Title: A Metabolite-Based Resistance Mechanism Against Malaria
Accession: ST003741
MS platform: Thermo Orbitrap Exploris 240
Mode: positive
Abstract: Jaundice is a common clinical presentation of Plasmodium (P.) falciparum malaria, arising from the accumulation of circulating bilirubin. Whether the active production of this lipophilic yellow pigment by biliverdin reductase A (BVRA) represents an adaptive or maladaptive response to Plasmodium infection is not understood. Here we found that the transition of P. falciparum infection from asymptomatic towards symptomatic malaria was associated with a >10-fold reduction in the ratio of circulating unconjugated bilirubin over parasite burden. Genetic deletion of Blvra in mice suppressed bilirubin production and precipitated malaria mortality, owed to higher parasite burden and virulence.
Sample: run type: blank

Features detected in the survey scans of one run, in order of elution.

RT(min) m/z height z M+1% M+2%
0.97 156.1128 5.2e4 - - -
0.97 134.1173 4.6e4 - - -
0.97 163.1226 4.0e4 - - -
0.97 177.1019 2.7e4 - - -
0.97 284.9104 2.5e4 - - -
0.97 72.0442 2.5e4 - - -
0.97 174.1121 1.8e4 - - -
0.97 187.9809 1.8e4 - - -
0.97 114.1275 1.7e4 - - -
0.97 103.1227 1.6e4 - - -
0.97 217.0850 1.5e4 - - -
0.98 243.1824 1.0e5 2 31 -
0.98 139.0499 4.7e4 - - -
0.98 192.1590 3.9e4 - - -
0.98 94.0648 2.9e4 - - -
0.98 195.1165 2.4e4 - - -
0.98 123.1028 1.7e4 - - -
1.00 124.0867 1.2e5 - - -
1.00 117.1020 4.9e4 - - -
1.00 195.1282 2.2e4 - - -
1.00 101.1071 2.0e4 - - -
1.00 90.9764 1.7e4 - - -
1.00 285.9081 1.7e4 - - -
1.00 137.9872 1.1e4 - - -
1.02 221.1694 3.5e4 - - -
1.02 485.3575 2.2e4 - - -
1.02 371.3148 1.4e4 - - -
1.02 722.5075 1.4e4 - - -
1.03 69.0446 6.3e4 - - -
1.03 214.0031 2.6e4 - - -
1.05 172.9766 5.9e4 - - -
1.05 707.4896 1.7e4 - - -
1.05 190.9871 1.5e4 - - -
1.05 193.1431 1.1e4 - - -
1.06 721.5051 2.4e4 - - -
1.06 102.0547 1.0e4 - - -
1.08 388.3161 4.0e4 1 24 -
1.08 196.1538 3.3e4 - - -
1.08 240.1609 2.4e4 - - -
1.08 201.9752 1.9e4 - - -
